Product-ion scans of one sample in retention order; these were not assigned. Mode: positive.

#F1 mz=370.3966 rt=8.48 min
352.3842 212
353.3894 51
368.4178 189
370.3967 999

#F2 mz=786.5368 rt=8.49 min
124.0613 999
125.0619 108
439.1996 45
495.2629 225
496.2671 66
551.3278 318
552.3311 118
607.3908 242
608.3940 116
663.4548 189
664.4586 83

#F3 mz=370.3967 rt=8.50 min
181.0644 15
237.0952 15
352.3839 257
353.3873 49
368.4171 176
370.3966 999

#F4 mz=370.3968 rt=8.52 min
352.3846 222
353.3865 66
368.4186 155
370.3973 999

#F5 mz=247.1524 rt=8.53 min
124.0612 999
125.0640 41
148.0643 330
165.0927 129

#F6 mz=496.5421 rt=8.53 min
240.2538 210
268.2873 393
269.2932 72
270.3001 39
272.2839 42
296.3208 187
297.3219 64
478.5303 99
479.5368 62
494.5630 776
496.5423 999

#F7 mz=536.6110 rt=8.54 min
239.2207 15
256.2507 11
264.2555 12
282.2683 32
282.3026 30
284.2844 13
284.3168 37
285.3232 12
296.3206 35
311.2812 19
533.4641 15
534.5638 13
534.5952 20
536.6119 999

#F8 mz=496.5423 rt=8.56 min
240.2539 218
241.2578 30
268.2868 428
269.2889 91
272.2831 37
296.3200 278
297.3247 51
478.5315 76
479.5410 44
494.5624 727
496.5413 999

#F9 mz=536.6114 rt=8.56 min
256.2487 21
264.2556 8
268.2864 13
282.2682 32
282.3023 30
283.2621 9
284.2817 8
284.3218 20
296.3203 29
299.2900 11
311.2871 13
533.4618 11
534.5951 16
536.6110 999

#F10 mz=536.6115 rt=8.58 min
239.2233 9
256.2494 27
282.2680 59
282.3043 25
283.2699 13
284.2828 19
284.3195 30
296.3206 18
299.2933 12
311.2844 17
520.5786 11
534.4691 13
534.5981 17
536.6119 999

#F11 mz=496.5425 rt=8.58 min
240.2538 212
241.2611 35
268.2878 366
269.2903 99
272.2814 55
296.3196 201
297.3241 83
478.5296 134
479.5361 35
494.5623 760
496.5428 999

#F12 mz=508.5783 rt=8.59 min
254.2723 15
256.2498 62
256.2865 28
268.2882 26
282.3013 18
283.2509 80
284.3150 26
296.3148 30
465.2053 10
492.5459 19
506.3268 11
506.4708 11
506.5654 20
508.5794 999

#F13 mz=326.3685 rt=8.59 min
85.0685 68
237.0979 54
282.3083 97
324.3210 62
326.3688 999

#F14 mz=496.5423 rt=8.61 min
240.2539 222
241.2570 65
268.2867 377
269.2911 65
272.2820 52
296.3219 226
297.3243 52
300.3126 35
478.5313 91
479.5353 38
494.5633 743
496.5433 999

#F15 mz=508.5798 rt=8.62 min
193.0658 13
254.2686 37
255.2783 9
256.2486 40
268.2842 15
274.2592 9
282.3032 16
283.2483 53
284.3173 10
296.3178 36
321.1979 10
492.5428 19
505.4539 9
508.5787 999

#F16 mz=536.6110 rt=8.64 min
239.2211 12
256.2492 16
281.2813 23
282.2679 177
283.2718 30
284.3184 23
296.3179 30
299.2951 30
311.2821 12
520.5551 8
520.5851 12
533.4553 11
534.5964 20
536.6107 999

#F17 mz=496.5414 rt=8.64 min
240.2531 285
241.2566 54
268.2870 522
269.2902 88
272.2832 49
296.3209 277
297.3253 91
300.3159 39
352.3836 32
478.5337 106
479.5317 37
494.5621 762
496.5417 999

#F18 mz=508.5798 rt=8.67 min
254.2356 20
254.2727 51
255.2795 10
256.2500 82
256.2825 17
258.2718 13
282.3005 12
283.2487 54
284.3193 40
296.3210 48
300.3135 13
492.5580 18
506.4748 13
508.5790 999

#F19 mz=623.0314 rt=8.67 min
331.9427 73
333.9406 61
393.9630 167
413.9705 108
415.9673 117
455.9823 186
475.9921 168
477.9855 392
540.0045 771
541.0027 100
558.0143 287
559.0152 60
620.7081 77
623.0313 999

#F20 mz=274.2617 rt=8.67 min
88.0437 66
102.0611 66
106.0591 75
230.2325 43
254.2323 70
256.2479 131
272.2465 43
274.2614 999

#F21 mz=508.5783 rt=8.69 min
228.2148 10
254.2691 28
256.2496 54
256.2834 14
282.3052 20
283.2524 58
284.3198 17
285.3246 11
296.3191 12
492.5424 17
505.3337 10
506.5267 14
506.5711 24
508.5791 999

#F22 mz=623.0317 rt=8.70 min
289.9323 73
351.9509 69
391.9701 62
393.9672 214
413.9701 109
415.9669 150
455.9833 127
475.9896 216
477.9874 361
540.0036 877
541.0082 140
558.0142 237
620.7076 93
623.0327 999

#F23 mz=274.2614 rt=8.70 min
86.0303 61
88.0449 156
106.0573 98
212.2180 54
230.2303 91
254.2353 125
255.2371 41
256.2486 158
257.2559 74
274.2603 999

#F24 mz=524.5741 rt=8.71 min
268.2872 356
269.2902 78
272.2823 32
296.3203 376
297.3235 69
300.3138 30
506.5634 104
507.5670 30
522.5945 424
524.5743 999

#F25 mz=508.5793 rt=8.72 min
254.2687 33
255.2715 12
256.2509 45
256.2874 16
257.2505 8
268.2871 26
283.2519 63
284.2844 8
284.3159 14
296.3192 32
492.5433 32
506.3361 9
506.4002 11
508.5784 999

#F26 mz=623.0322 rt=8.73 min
331.9440 104
351.9546 80
393.9675 203
413.9710 88
415.9643 111
455.9802 208
457.9760 72
475.9914 164
477.9867 410
540.0038 973
541.0057 110
558.0178 249
620.7044 88
623.0326 999

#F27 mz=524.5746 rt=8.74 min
268.2871 361
269.2897 76
272.2820 38
296.3203 350
297.3220 73
300.3136 33
506.5637 86
507.5634 42
522.5944 395
524.5737 999

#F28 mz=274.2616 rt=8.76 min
88.0462 42
102.0628 40
254.2351 137
256.2485 186
257.2471 37
274.2612 999

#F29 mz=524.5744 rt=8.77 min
268.2870 399
269.2908 83
270.2998 23
272.2806 35
296.3195 382
297.3235 78
300.3152 29
506.5654 101
507.5676 37
522.5941 400
524.5735 999

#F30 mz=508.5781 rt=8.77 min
254.2704 53
256.2490 89
256.2835 25
258.2606 11
268.2869 13
282.3078 16
283.2530 78
296.3184 46
300.3161 12
492.5471 26
493.5523 11
506.3905 14
506.5664 10
508.5785 999

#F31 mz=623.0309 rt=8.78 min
269.9240 61
331.9471 117
393.9644 115
413.9689 93
415.9686 134
455.9816 198
457.9756 75
475.9897 127
477.9832 242
540.0044 831
541.0035 75
558.0145 346
620.7063 118
623.0307 999

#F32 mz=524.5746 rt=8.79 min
268.2869 412
269.2906 73
272.2833 49
296.3200 364
297.3236 81
300.3148 31
506.5623 101
507.5649 35
522.5952 420
524.5745 999

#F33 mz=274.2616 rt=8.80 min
88.0434 43
106.0579 52
212.2187 60
230.1204 42
254.2352 125
255.2386 51
256.2498 160
272.2368 39
274.2609 999

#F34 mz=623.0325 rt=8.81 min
289.9341 85
331.9432 114
351.9507 90
393.9626 163
413.9705 129
415.9648 105
455.9834 172
475.9888 208
477.9842 360
540.0029 913
541.0094 122
558.0151 273
620.7128 114
623.0311 999

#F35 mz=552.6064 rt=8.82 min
282.3037 28
296.3200 614
297.3238 140
300.3158 57
534.5953 90
535.5986 32
550.6269 54
552.6064 999

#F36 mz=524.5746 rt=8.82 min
268.2871 287
269.2908 65
272.2817 34
296.3199 320
297.3234 68
300.3138 24
506.5645 99
507.5662 39
522.5948 430
524.5744 999

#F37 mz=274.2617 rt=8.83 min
88.0466 70
102.0633 57
106.0600 70
148.0635 54
230.2329 83
254.2327 121
256.2525 203
274.2604 999

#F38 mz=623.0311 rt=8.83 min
331.9394 55
351.9501 93
393.9615 107
395.9566 56
413.9710 166
415.9677 93
455.9877 131
475.9901 197
477.9832 291
540.0034 737
541.0059 96
558.0139 237
620.7062 98
623.0305 999

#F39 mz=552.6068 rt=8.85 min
282.3044 25
296.3205 575
297.3244 125
300.3158 58
534.5953 87
535.6003 35
550.6253 46
552.6066 999

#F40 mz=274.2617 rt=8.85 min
88.0465 89
102.0649 48
212.2179 62
254.2341 203
256.2495 257
272.2474 62
274.2618 999

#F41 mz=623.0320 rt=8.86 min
331.9443 77
353.9494 60
393.9635 270
413.9748 113
415.9654 148
455.9821 155
475.9889 195
477.9879 334
540.0065 814
541.0054 124
558.0154 299
620.5275 67
620.7075 174
623.0330 999

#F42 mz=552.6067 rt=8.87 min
282.3046 26
296.3204 594
297.3236 142
300.3156 65
534.5955 76
535.6000 34
550.6255 45
552.6066 999

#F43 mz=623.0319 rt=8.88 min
331.9448 109
351.9556 86
353.9500 71
393.9643 171
413.9729 147
415.9637 191
455.9851 178
475.9920 203
477.9872 393
540.0054 849
541.0037 126
558.0143 222
620.7095 120
623.0323 999

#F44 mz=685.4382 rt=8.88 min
239.0845 26
264.2502 44
282.2639 52
295.1480 28
300.2758 39
318.2886 29
359.0172 30
619.5177 33
666.6396 38
683.3928 55
683.4451 27
683.5258 29
683.5826 51
685.4391 999

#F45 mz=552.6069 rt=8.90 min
296.3203 611
297.3233 132
300.3154 64
534.5944 82
535.5987 42
550.6263 51
552.6060 999

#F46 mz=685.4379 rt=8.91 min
179.0477 23
252.2503 25
264.2577 33
282.2689 85
293.1255 35
300.2806 55
648.6310 32
666.6401 44
682.5890 28
683.4382 45
683.5455 28
683.5884 47
685.4381 999

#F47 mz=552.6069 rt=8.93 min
296.3203 592
297.3236 141
300.3161 66
534.5953 86
535.5989 38
550.6258 55
552.6061 999

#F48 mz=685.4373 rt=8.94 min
223.0729 29
282.2686 100
283.2730 29
300.2799 62
319.2102 29
666.6360 83
683.4423 46
683.5328 40
683.5802 45
683.6276 52
685.4380 999

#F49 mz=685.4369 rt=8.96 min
264.2554 41
265.2408 47
282.2651 72
283.2705 31
300.2789 55
318.2952 36
666.6437 51
667.6404 48
668.6544 32
682.5869 30
682.6176 47
683.3579 37
683.5785 54
685.4355 999

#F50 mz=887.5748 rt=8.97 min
533.2534 14
575.2657 43
593.2739 21
827.5551 35
887.5700 999

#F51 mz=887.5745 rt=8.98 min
515.2397 13
533.2492 16
575.2687 48
576.2746 15
592.2643 18
827.5601 41
828.5562 27
883.7168 13
887.5741 999

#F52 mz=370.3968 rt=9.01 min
85.0706 16
352.3848 166
353.3940 41
354.3885 11
368.4169 255
370.3963 999

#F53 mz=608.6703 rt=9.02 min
237.0930 30
282.3086 27
296.3206 161
326.2966 25
352.3853 203
356.3787 36
437.1830 28
590.6596 73
591.6581 29
605.4281 56
605.4789 32
606.4188 56
606.6565 104
608.6710 999

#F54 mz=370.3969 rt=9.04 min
71.0524 12
195.0812 9
352.3851 219
353.3875 33
368.2021 9
368.4149 158
370.3969 999

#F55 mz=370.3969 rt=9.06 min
128.1190 9
352.3856 202
353.3884 33
368.4178 135
370.3965 999

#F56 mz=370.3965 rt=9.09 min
58.0315 13
71.0523 12
85.0700 10
352.3860 223
353.3877 53
368.4182 139
370.3959 999

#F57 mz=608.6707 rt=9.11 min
264.2513 30
283.2600 46
296.3220 241
297.3235 39
352.3859 256
353.3860 39
356.3833 39
590.6566 66
591.6686 34
605.4098 37
606.3289 31
606.5215 53
606.6530 136
608.6685 999

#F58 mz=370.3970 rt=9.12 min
128.1194 17
170.8580 15
352.3860 284
353.3874 61
368.4165 139
370.3965 999

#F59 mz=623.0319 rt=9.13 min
331.9425 72
353.9479 65
393.9633 165
413.9719 114
415.9678 114
455.9819 172
457.9815 62
475.9882 194
477.9840 316
540.0035 910
541.0073 104
558.0166 249
620.7015 68
623.0320 999

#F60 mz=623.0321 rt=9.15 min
289.9325 78
331.9433 99
351.9513 73
393.9641 195
413.9724 127
415.9662 123
455.9836 176
457.9788 67
475.9897 178
477.9854 379
540.0047 969
541.0076 102
558.0147 273
623.0311 999

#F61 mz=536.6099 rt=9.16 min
239.2241 14
256.2497 23
268.2827 10
282.2654 8
282.3046 36
283.2508 10
284.2844 39
284.3202 31
296.3203 20
300.3198 9
311.2828 12
520.5659 11
534.5933 16
536.6098 999

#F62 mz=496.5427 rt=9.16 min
240.2534 237
268.2861 379
269.2920 71
272.2813 48
296.3206 165
297.3245 40
478.5319 76
494.5635 925
496.5431 999

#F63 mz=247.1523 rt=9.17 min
107.0329 54
124.0614 999
125.0638 45
148.0639 222
165.0928 101

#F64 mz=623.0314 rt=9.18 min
269.9232 55
331.9441 99
351.9518 81
393.9636 192
413.9712 116
415.9643 113
455.9832 139
457.9767 61
475.9904 180
477.9847 289
540.0034 808
541.0057 73
558.0170 240
623.0314 999

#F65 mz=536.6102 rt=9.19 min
90.9465 8
256.2492 16
282.2672 19
282.3026 30
283.2543 7
284.2825 34
284.3203 31
285.2857 10
285.3221 13
296.3188 24
520.5777 19
533.4626 12
534.5972 32
536.6101 999

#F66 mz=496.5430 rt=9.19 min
240.2540 223
268.2876 321
269.2910 71
296.3194 174
478.5292 108
494.5632 999
496.5416 880

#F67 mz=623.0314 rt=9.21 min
289.9307 55
331.9464 133
351.9509 77
393.9628 236
413.9712 122
415.9663 140
455.9837 194
457.9748 49
475.9894 198
477.9858 361
540.0036 990
541.0049 90
558.0136 313
623.0318 999

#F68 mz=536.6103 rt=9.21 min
239.2190 11
256.2471 11
268.2912 8
282.2704 9
282.3019 18
283.2539 14
284.2863 13
284.3168 34
285.3276 12
296.3208 29
311.2863 11
520.5757 10
534.5991 17
536.6097 999

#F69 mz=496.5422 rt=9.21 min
158.9445 48
240.2538 153
244.2502 41
268.2863 401
269.2895 65
272.2820 52
296.3217 223
297.3234 71
478.5341 132
479.5325 43
494.5621 999
496.5405 984

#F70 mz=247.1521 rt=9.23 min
107.0320 83
124.0616 999
125.0644 47
148.0640 278
165.0919 116

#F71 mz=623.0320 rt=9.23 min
289.9316 66
331.9438 99
351.9542 78
393.9641 209
413.9709 92
415.9660 116
455.9825 225
457.9808 67
475.9902 188
477.9862 319
540.0042 851
541.0029 93
558.0142 317
623.0309 999

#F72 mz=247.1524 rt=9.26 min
107.0329 66
124.0616 999
125.0636 56
148.0641 246
165.0926 108

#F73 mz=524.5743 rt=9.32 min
226.9349 34
268.2877 491
269.2914 95
272.2815 95
296.3203 397
297.3224 95
506.5646 83
507.5654 69
522.5953 408
524.5745 999

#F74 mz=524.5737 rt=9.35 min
184.0526 47
268.2877 292
269.2867 64
270.3009 47
272.2834 97
296.3207 321
297.3216 57
506.5688 95
507.5630 64
522.5933 325
524.5728 999

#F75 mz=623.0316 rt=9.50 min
289.9316 55
331.9446 99
351.9503 64
393.9644 190
413.9701 127
415.9666 113
455.9822 155
457.9805 57
475.9899 185
477.9863 322
540.0043 874
541.0073 93
558.0148 274
623.0322 999

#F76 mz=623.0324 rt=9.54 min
289.9315 50
331.9457 87
351.9517 61
393.9639 164
413.9715 114
415.9659 126
455.9829 141
457.9786 44
475.9891 180
477.9850 343
540.0042 882
541.0074 74
558.0146 288
623.0315 999

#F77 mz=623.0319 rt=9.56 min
291.9272 45
331.9442 89
351.9512 65
393.9644 189
413.9720 110
415.9664 120
455.9832 148
457.9817 45
475.9909 157
477.9853 319
540.0045 839
541.0058 88
558.0153 270
623.0320 999

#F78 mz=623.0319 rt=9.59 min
289.9314 44
331.9446 111
351.9521 65
393.9641 170
413.9703 109
415.9647 106
455.9840 162
457.9781 48
475.9911 179
477.9857 320
540.0039 852
541.0060 89
558.0155 264
623.0316 999

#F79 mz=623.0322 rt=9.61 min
289.9314 62
331.9438 97
351.9514 86
393.9641 197
413.9711 132
415.9679 132
455.9837 161
457.9775 51
475.9897 183
477.9856 326
540.0040 872
541.0065 101
558.0151 289
623.0320 999

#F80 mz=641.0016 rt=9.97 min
602.0234 999
603.0175 188

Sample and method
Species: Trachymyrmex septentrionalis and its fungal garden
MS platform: impact HD
Sample: material: fungus garden; latitude and longitude as deposited: 34.93 N, 79.35 W; extract: dichloromethane:methanol 2:1
Project: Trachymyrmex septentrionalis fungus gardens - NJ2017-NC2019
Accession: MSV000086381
